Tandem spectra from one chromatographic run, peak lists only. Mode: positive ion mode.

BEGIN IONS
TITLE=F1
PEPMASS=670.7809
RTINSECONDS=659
649.7924 3
649.4559 10
649.1232 29
648.7878 65
648.4529 100
648.1190 83
END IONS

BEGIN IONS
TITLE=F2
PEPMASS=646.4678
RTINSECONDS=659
621.4292 37
563.3831 33
505.3425 32
496.3369 27
467.3172 27
447.2984 45
438.2942 28
409.2739 34
389.2587 36
337.1103 100
END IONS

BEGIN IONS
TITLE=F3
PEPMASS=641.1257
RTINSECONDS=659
638.7732 68
638.4382 100
638.1030 96
496.3383 44
467.3186 57
447.3020 46
438.2973 46
409.2757 55
389.2585 54
117.0932 44
END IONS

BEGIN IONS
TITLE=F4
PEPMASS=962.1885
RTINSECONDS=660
962.1868 21
960.6816 100
END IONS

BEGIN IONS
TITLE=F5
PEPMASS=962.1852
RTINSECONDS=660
962.1869 22
960.6818 100
END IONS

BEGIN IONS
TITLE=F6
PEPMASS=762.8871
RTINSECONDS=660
760.7850 39
737.5092 39
648.4535 39
648.1187 38
525.3580 53
496.3342 49
467.3177 85
438.2921 52
226.9559 100
216.9258 44
END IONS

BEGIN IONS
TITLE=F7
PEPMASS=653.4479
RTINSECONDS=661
653.4484 8
651.7085 11
651.4527 11
650.4634 5
650.1246 13
649.7906 23
649.4562 7
338.1134 17
337.1108 100
226.9549 5
END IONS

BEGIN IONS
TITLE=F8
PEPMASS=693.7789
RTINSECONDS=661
692.1413 38
691.8094 58
691.4769 52
649.4556 14
649.1234 19
648.7895 65
648.4533 100
648.1183 79
226.9561 25
216.9282 11
END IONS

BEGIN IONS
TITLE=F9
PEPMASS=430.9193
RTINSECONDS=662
429.3240 26
365.1443 4
227.9550 6
226.9550 46
161.0205 3
159.9695 4
158.9664 100
90.9780 93
END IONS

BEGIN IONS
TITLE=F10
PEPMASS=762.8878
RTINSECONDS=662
761.0385 38
648.4532 40
525.3641 62
496.8427 43
496.3387 38
467.3160 70
438.7966 38
438.2950 42
226.9566 100
216.9249 43
END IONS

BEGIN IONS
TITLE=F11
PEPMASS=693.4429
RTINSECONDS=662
691.8080 75
691.4729 68
667.8003 9
649.4560 10
649.1234 24
648.7874 65
648.4531 100
648.1191 84
226.9550 16
216.9256 9
END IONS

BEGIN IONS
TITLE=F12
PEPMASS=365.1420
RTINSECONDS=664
365.1421 100
363.2183 4
243.1032 4
226.9548 15
161.0193 3
158.9676 39
105.0368 5
90.9783 62
END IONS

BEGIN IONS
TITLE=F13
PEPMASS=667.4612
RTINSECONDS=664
667.4644 28
664.4781 2
649.4577 5
649.1201 22
648.7873 57
648.4523 100
648.1187 96
226.9558 3
END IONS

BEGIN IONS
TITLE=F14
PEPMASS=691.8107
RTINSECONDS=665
691.8062 63
668.1359 17
667.8018 33
667.4638 34
649.1199 29
648.7858 62
648.4537 90
648.1176 100
226.9553 29
216.9265 16
END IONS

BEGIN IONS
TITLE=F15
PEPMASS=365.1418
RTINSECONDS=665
365.1427 100
243.1047 6
226.9545 12
158.9666 46
105.0350 3
90.9778 70
END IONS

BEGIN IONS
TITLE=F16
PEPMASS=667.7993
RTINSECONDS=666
667.8000 61
649.4539 6
649.1224 19
648.7878 55
648.4529 95
648.1180 100
226.9528 3
END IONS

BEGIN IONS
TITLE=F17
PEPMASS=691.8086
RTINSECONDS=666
691.8062 85
668.1351 43
667.8002 91
667.4652 94
667.1270 16
649.1238 25
648.7871 49
648.4540 100
648.1188 99
226.9551 36
END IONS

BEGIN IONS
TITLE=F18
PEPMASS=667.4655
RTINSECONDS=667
667.4650 100
664.4777 2
649.4543 4
649.1201 14
648.7872 35
648.7034 1
648.4518 58
648.1184 60
226.9550 3
158.9665 2
END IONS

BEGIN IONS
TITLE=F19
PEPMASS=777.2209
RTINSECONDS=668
775.2037 36
774.5367 56
774.2095 70
773.8702 100
773.5357 60
737.5128 43
525.3580 35
496.3368 38
467.3170 46
438.2969 51
END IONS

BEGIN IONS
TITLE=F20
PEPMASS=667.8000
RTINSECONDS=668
667.8000 100
664.4808 1
649.7921 1
649.4543 2
649.1208 6
648.7872 12
648.4532 24
648.1182 28
226.9539 2
158.9666 1
END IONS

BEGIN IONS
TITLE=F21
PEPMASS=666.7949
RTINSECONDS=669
666.7930 65
664.4778 11
663.4771 17
649.1205 12
648.7864 45
648.4524 98
648.1190 100
563.3845 4
447.3023 5
226.9532 11
END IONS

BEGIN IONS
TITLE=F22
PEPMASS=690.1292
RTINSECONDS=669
668.8019 9
668.4688 32
668.1340 70
667.7994 100
667.4653 86
666.7930 6
648.7847 7
648.4482 9
648.1157 13
226.9557 13
END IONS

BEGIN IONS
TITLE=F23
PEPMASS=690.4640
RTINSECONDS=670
668.8041 11
668.4695 28
668.1342 68
667.7992 100
667.4650 92
667.1278 8
666.7907 6
648.4537 8
648.1192 9
226.9561 9
END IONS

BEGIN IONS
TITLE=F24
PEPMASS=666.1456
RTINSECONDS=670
664.4785 25
663.4725 53
648.7883 42
648.4523 84
648.1162 100
621.4275 10
447.2982 10
226.9568 26
158.9660 11
117.0921 10
END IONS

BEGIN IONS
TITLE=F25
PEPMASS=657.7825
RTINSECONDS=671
657.7834 100
525.3514 8
467.8087 9
467.3143 17
447.2972 8
438.3000 9
409.2723 12
389.2584 12
380.2534 11
313.2031 8
END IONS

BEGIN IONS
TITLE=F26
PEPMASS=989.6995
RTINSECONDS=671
989.7025 100
962.1990 1
961.6854 2
961.1815 4
960.6706 5
795.5490 1
430.9181 2
362.9348 1
226.9534 3
158.9654 1
END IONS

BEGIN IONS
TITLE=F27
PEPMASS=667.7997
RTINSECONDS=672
667.7994 100
649.1150 1
648.7861 1
648.4521 2
648.1158 2
409.2711 1
END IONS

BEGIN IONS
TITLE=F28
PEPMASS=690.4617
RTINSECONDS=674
669.1414 3
668.8005 11
668.4686 32
668.1340 65
667.7994 100
667.4644 92
667.1280 2
666.7950 2
226.9563 4
END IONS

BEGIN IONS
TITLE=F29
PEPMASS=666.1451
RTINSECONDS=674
664.4720 44
663.4739 100
648.4540 39
648.1199 46
563.3834 41
496.3361 39
447.2990 45
409.2733 42
389.2563 39
226.9536 43
END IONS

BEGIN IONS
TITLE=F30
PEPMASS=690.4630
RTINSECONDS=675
669.1374 3
668.8027 12
668.4692 35
668.1339 72
667.7997 100
667.4653 96
226.9552 3
END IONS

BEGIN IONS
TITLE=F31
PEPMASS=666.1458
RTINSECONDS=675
664.4771 38
663.4749 100
621.4279 54
505.3429 41
467.3150 44
447.2957 62
438.2958 56
409.2728 41
389.2577 63
226.9539 57
END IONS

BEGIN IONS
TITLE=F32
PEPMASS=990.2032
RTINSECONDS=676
990.2031 100
988.6925 1
960.6855 1
679.4651 1
226.9547 2
END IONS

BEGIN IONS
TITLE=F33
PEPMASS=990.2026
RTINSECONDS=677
990.2014 100
430.9165 1
362.9349 1
226.9546 1
158.9684 1
END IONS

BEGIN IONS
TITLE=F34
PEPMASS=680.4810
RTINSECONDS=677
621.4230 17
563.3863 14
505.3378 15
467.3158 11
447.2987 22
409.2730 9
389.2564 13
366.1453 23
365.1413 100
337.1097 53
END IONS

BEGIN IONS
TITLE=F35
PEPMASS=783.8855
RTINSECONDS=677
783.8857 100
765.5445 6
765.2041 13
764.8725 35
764.5371 52
764.2024 41
667.7920 3
667.4654 3
226.9549 3
158.9683 2
END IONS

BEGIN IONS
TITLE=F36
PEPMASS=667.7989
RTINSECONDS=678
668.1331 67
667.7986 100
667.6589 1
667.4643 89
667.1224 1
END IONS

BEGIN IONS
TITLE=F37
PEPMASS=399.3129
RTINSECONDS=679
399.3130 100
397.2985 3
158.9682 3
129.9892 12
END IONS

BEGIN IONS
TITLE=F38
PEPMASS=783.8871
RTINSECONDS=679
783.8848 100
765.5392 4
765.2042 8
764.8741 19
764.5381 32
764.2016 26
667.8000 2
667.4678 2
265.9655 1
226.9544 3
END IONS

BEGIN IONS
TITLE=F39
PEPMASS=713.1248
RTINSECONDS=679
711.5847 7
711.4874 39
711.1533 49
710.8203 39
686.8130 5
668.7981 13
668.4680 26
668.1334 66
667.7996 100
667.4639 94
END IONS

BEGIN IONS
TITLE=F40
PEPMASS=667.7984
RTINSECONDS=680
668.1324 68
667.7980 100
667.6658 1
667.4635 91
667.2481 1
667.1375 1
END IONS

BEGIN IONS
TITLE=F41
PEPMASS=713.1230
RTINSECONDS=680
711.5859 7
711.4883 38
711.1541 59
710.8222 56
687.1457 8
668.8000 12
668.4695 27
668.1337 67
667.7989 100
667.4642 100
END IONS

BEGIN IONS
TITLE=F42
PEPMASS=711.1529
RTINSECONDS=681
711.1512 47
708.5021 10
707.5012 9
687.1506 16
686.8121 13
668.8018 11
668.4660 26
668.1337 58
667.7983 100
667.4627 100
END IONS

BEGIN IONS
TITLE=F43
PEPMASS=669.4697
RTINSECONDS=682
667.7982 100
667.4636 89
END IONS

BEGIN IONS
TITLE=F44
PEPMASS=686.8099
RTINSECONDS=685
686.8101 88
668.7991 7
668.4677 23
668.1328 55
667.7975 94
667.4626 100
END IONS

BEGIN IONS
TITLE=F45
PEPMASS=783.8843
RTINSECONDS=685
783.8837 100
782.0479 1
780.2054 1
765.2081 1
764.8718 3
764.5343 7
764.2031 6
496.3444 1
438.2944 1
226.9542 2
END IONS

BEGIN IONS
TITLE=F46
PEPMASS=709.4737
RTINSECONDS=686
707.4962 32
687.8145 33
687.4800 78
687.1450 100
686.8101 98
668.1331 28
667.7955 56
667.4627 57
366.1415 18
365.1402 66
END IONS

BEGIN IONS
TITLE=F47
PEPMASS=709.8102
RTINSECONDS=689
707.4957 13
688.1514 18
687.8135 35
687.4788 66
687.1460 100
686.8097 90
668.1328 9
667.8004 11
667.4616 10
365.1400 28
END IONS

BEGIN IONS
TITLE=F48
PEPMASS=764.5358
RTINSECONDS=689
764.5357 100
762.7421 1
762.5367 1
761.5388 1
761.0304 2
687.4792 2
352.9045 2
226.9552 12
216.9275 3
158.9659 2
END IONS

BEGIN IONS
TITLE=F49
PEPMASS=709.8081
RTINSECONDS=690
707.4974 8
688.4813 4
688.1481 12
687.8125 30
687.4783 61
687.1451 100
686.8106 83
667.4591 6
366.1442 4
365.1382 17
END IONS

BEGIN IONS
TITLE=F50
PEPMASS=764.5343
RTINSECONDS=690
764.5348 100
761.0280 2
760.7884 2
687.1442 3
686.8130 2
352.8998 2
226.9534 13
216.9242 2
158.9662 4
90.9778 2
END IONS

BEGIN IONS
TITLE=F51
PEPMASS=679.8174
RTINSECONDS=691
677.7980 14
677.4613 27
677.1306 36
676.7945 34
467.3143 8
438.2937 7
366.1426 29
365.1399 100
338.1115 9
337.1089 57
END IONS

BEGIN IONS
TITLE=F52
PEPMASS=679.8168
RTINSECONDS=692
677.4635 21
677.1275 27
676.7941 25
447.2988 9
438.2923 8
409.2727 9
366.1423 22
365.1400 100
338.1112 9
337.1080 49
END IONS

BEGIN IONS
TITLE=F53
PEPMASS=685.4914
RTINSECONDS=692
679.4660 34
668.1315 33
667.7966 94
667.4626 100
621.4233 28
563.3772 28
496.3370 31
467.3140 25
447.2971 32
438.2932 27
END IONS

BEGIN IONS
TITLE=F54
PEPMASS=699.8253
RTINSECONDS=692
679.4659 19
621.4233 18
505.3367 20
447.2966 20
438.2933 11
409.2711 17
389.2543 14
362.9295 14
226.9548 100
158.9657 22
END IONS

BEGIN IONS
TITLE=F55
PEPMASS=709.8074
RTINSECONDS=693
707.4946 4
688.4819 5
688.1485 12
687.8138 34
687.4807 64
687.1456 100
686.8107 87
366.1443 2
365.1413 9
END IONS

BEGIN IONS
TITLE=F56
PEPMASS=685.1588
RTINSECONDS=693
679.4661 68
667.7940 58
667.4648 100
505.3404 62
496.3373 65
467.3158 64
447.2968 71
438.2951 54
409.2713 54
389.2532 60
END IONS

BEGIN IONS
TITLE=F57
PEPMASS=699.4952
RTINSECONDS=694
696.8113 16
679.4675 26
621.4247 20
563.3795 19
505.3401 24
447.2962 24
389.2558 25
362.9320 15
226.9543 100
158.9660 26
END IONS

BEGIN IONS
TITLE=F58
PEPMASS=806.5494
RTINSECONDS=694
804.5540 4
785.2230 7
784.8859 19
784.5516 48
784.2173 73
783.8835 100
783.5495 82
362.9323 3
265.9656 6
226.9543 11
END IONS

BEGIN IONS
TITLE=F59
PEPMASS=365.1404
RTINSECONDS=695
365.1403 100
243.1013 12
226.9540 17
163.0744 3
161.0212 3
158.9662 40
105.0331 6
90.9773 82
END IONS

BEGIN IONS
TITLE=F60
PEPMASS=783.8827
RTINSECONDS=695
783.8829 100
764.8633 1
764.5339 1
496.3346 1
438.2899 1
409.2735 1
226.9541 1
END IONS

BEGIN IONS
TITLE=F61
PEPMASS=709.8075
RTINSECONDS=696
707.4993 3
688.4803 4
688.1485 15
687.8135 31
687.4800 69
687.1456 100
686.8103 93
365.1405 6
END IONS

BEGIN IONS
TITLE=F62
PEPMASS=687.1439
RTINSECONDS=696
687.4780 70
687.1436 100
686.8092 92
686.4762 1
END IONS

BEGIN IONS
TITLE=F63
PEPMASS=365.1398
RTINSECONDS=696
365.1399 100
243.1048 4
226.9548 23
161.0191 4
158.9656 51
105.0326 4
90.9776 52
END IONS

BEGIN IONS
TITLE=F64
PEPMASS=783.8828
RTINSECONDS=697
783.8814 100
226.9540 1
END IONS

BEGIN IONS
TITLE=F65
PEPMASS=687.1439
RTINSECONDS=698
687.4781 68
687.1437 100
686.8090 89
686.6406 1
686.4621 1
END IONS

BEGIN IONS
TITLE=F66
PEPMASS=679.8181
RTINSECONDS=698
525.3549 11
467.3142 14
447.2946 13
438.2934 13
409.2699 16
380.2494 14
366.1433 20
365.1396 100
338.1097 10
337.1086 40
END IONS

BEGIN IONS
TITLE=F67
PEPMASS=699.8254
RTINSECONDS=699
696.8104 21
696.4738 23
679.4650 35
621.4212 27
563.3823 23
505.3368 25
447.2988 23
409.2710 19
389.2540 27
226.9547 100
END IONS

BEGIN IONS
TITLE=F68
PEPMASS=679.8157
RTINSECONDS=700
496.3351 12
467.3150 17
447.2976 14
438.2939 21
409.2724 14
389.2525 11
380.2493 13
366.1425 27
365.1397 100
337.1081 45
END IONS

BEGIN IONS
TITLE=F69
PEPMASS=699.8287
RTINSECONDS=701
696.8102 39
696.4744 43
679.4640 33
621.4220 30
563.3807 24
505.3384 24
447.2987 25
438.2921 23
389.2536 26
226.9539 100
END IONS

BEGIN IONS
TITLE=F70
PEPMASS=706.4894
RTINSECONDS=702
706.4904 23
688.4838 2
688.1475 9
687.8121 26
687.4788 56
687.1432 99
686.8084 100
365.1387 6
226.9540 8
END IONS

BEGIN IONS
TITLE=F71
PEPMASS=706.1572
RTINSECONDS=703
706.1562 32
688.1470 8
687.8109 27
687.4779 58
687.1440 100
686.8085 98
365.1381 7
226.9532 15
158.9662 5
END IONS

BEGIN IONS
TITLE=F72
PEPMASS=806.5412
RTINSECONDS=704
803.8972 5
803.5579 6
803.2313 10
785.2183 6
784.8833 19
784.5493 36
784.2159 65
783.8814 100
783.5441 81
226.9544 9
END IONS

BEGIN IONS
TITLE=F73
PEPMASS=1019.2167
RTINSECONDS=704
1019.2185 100
686.7951 1
430.9205 1
420.8886 1
362.9353 1
270.9843 1
226.9535 3
158.9648 1
157.1034 1
90.9834 1
END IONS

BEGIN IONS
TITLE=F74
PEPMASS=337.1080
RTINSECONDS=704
337.1076 100
335.1864 11
132.9874 2
END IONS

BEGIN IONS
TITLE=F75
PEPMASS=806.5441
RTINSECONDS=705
803.5608 10
803.2286 14
802.8918 9
784.8808 18
784.5515 43
784.2167 79
783.8809 100
783.5455 90
265.9640 6
226.9543 12
END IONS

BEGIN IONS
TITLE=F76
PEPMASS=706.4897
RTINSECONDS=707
706.4913 100
688.1487 5
687.8112 13
687.4775 32
687.1440 55
686.8094 54
365.1405 6
226.9540 9
158.9656 3
90.9780 1
END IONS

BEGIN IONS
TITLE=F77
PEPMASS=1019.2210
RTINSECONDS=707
1019.2164 100
1016.7853 1
430.9136 2
362.9323 1
337.1085 2
265.9658 2
226.9529 7
158.9670 3
END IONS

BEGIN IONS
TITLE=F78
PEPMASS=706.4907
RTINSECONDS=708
706.4904 100
688.1426 2
687.8104 7
687.4777 16
687.1418 27
686.8080 26
365.1382 4
362.9279 1
226.9542 6
158.9655 2
END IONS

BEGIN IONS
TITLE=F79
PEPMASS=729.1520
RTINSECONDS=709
726.5991 16
725.5966 20
707.4949 14
707.1597 34
706.8260 59
706.4910 99
706.1571 100
687.4777 9
687.1442 18
686.8102 17
END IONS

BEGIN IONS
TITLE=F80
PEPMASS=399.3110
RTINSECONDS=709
399.3113 100
397.3395 2
397.2941 2
396.4641 2
283.2640 2
265.9636 2
197.9756 2
129.9887 15
90.9775 5
END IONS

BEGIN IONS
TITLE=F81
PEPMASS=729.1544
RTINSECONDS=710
726.6001 11
725.5938 16
707.4943 13
707.1594 35
706.8255 67
706.4906 100
706.1570 97
687.4786 6
687.1448 11
686.8088 9
END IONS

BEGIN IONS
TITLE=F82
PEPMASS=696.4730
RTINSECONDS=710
696.4755 100
679.4582 17
621.4247 19
563.3785 26
467.3108 17
438.2960 29
409.2708 27
389.2535 20
380.2519 15
226.9536 52
END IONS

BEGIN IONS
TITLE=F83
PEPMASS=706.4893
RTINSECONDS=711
706.4904 100
688.1470 1
687.8126 1
687.4797 3
687.1418 6
686.8074 6
365.1388 2
226.9535 3
158.9656 1
END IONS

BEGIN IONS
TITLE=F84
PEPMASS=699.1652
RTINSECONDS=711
696.8079 17
696.4734 19
696.1381 17
496.3317 11
438.2898 12
409.2718 11
380.2479 10
362.9294 15
226.9538 100
158.9653 21
END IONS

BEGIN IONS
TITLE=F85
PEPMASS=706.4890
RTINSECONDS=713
706.4895 100
687.8102 1
687.4761 2
687.1415 2
686.8077 2
365.1389 1
226.9536 2
158.9658 1
END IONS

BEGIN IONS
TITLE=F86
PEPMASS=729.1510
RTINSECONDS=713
726.5941 3
725.5956 5
707.8272 5
707.4922 11
707.1577 35
706.8233 63
706.4885 100
706.1543 88
END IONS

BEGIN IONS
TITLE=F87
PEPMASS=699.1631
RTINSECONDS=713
696.4748 15
696.1405 15
496.3346 13
467.3109 16
447.2917 10
438.2898 15
380.2499 12
362.9288 15
226.9539 100
158.9661 20
END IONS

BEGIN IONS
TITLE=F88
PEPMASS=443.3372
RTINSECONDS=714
443.3375 100
389.1673 5
337.1066 3
333.1122 3
315.0999 4
259.0369 4
233.0822 5
179.0700 4
158.9655 4
129.9904 3
END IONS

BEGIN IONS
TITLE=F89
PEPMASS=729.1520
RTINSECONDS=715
726.5902 4
725.5953 3
707.8262 4
707.4926 15
707.1573 35
706.8234 66
706.4897 100
706.1546 94
END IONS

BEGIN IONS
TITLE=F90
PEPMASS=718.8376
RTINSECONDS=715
716.1541 65
715.8204 56
715.4886 62
679.4639 100
621.4195 70
505.3341 62
467.3131 58
447.2938 84
389.2540 64
226.9545 81
END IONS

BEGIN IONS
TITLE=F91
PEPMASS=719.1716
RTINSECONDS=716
716.1551 100
715.8207 85
679.4631 99
563.3793 80
505.3385 79
467.3143 83
447.2955 97
438.2901 81
389.2548 97
226.9541 99
END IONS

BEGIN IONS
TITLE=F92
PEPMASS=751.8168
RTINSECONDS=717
750.1826 28
749.8464 37
749.7620 7
749.5090 34
707.4922 15
707.1577 37
706.8265 67
706.4897 100
706.1517 99
226.9530 7
END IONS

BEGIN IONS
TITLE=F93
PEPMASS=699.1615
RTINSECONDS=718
525.3550 12
496.3362 15
467.3125 18
438.7908 12
438.2900 22
409.2666 19
389.2503 12
380.2518 13
226.9535 100
158.9660 20
END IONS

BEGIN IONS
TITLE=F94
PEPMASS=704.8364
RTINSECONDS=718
687.1360 9
496.3314 9
467.3109 10
438.2902 16
380.2483 11
365.1378 22
362.9293 17
294.9423 9
226.9530 100
158.9670 20
END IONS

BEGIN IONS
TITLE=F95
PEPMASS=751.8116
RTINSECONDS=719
750.1762 31
749.8466 43
749.5110 32
707.8285 4
707.4937 20
707.1548 32
706.8242 60
706.4901 100
706.1555 87
226.9522 5
END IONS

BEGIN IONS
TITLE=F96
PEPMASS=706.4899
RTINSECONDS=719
706.4890 100
226.9532 1
END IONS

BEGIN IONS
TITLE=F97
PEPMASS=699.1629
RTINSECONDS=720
525.3504 15
496.3311 13
467.3086 18
447.2978 14
438.2882 21
409.2700 22
380.2517 16
362.9284 15
226.9529 100
158.9662 18
END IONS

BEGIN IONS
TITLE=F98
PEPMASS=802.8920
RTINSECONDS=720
802.8915 100
784.8826 5
784.5472 19
784.2135 39
783.8798 59
783.5436 58
706.8223 3
706.4817 3
226.9529 16
158.9661 3
END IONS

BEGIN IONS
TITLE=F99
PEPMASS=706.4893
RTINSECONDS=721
706.4888 100
226.9531 1
END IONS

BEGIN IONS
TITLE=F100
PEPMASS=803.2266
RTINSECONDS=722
803.2264 100
784.8826 5
784.5479 16
784.2153 30
783.8781 42
783.5452 38
706.4914 3
265.9638 3
226.9530 11
158.9644 2
END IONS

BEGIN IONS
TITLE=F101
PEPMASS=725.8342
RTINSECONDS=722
725.8354 8
707.8263 3
707.4877 8
707.1578 23
706.8234 55
706.4887 100
706.1537 93
END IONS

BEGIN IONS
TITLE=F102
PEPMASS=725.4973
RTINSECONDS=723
725.5008 10
707.8238 3
707.4899 8
707.1573 28
706.8229 60
706.4884 100
706.1539 98
END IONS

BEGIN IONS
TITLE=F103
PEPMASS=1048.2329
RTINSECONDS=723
1048.2356 100
498.9050 2
430.9087 1
362.9278 2
265.9630 1
226.9538 9
158.9644 3
END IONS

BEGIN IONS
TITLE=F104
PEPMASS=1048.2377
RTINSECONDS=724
1048.2363 100
469.9287 1
337.1089 1
265.9672 1
226.9523 8
158.9723 2
END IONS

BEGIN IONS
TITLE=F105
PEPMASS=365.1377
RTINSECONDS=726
365.1365 72
363.2169 4
226.9523 19
158.9650 66
90.9773 100
END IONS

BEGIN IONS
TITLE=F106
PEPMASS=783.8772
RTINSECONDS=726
783.8777 100
781.5364 2
781.2785 2
767.7845 1
706.4939 4
706.1494 3
294.9443 1
243.9450 2
226.9526 7
158.9629 2
END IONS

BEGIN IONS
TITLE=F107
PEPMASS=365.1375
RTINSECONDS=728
365.1377 89
243.0993 7
226.9529 25
184.8862 5
158.9654 79
105.0343 4
90.9767 100
END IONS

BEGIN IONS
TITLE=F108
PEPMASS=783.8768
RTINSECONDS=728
783.8767 100
706.8218 3
706.4861 6
466.8602 4
362.9278 7
311.9298 3
294.9407 3
243.9424 8
226.9528 31
158.9656 7
END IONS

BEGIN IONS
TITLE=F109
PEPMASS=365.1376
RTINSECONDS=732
365.1386 36
243.0978 2
226.9526 27
184.8871 3
158.9651 68
91.9762 2
90.9768 100
END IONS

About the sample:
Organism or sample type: Homo sapiens
Acquired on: impact
Study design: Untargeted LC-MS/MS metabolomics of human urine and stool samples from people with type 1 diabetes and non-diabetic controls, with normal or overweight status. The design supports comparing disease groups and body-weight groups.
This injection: method: C18 RP-UHPLC, positive mode, Bruker Maxis Impact; material: Stool
Data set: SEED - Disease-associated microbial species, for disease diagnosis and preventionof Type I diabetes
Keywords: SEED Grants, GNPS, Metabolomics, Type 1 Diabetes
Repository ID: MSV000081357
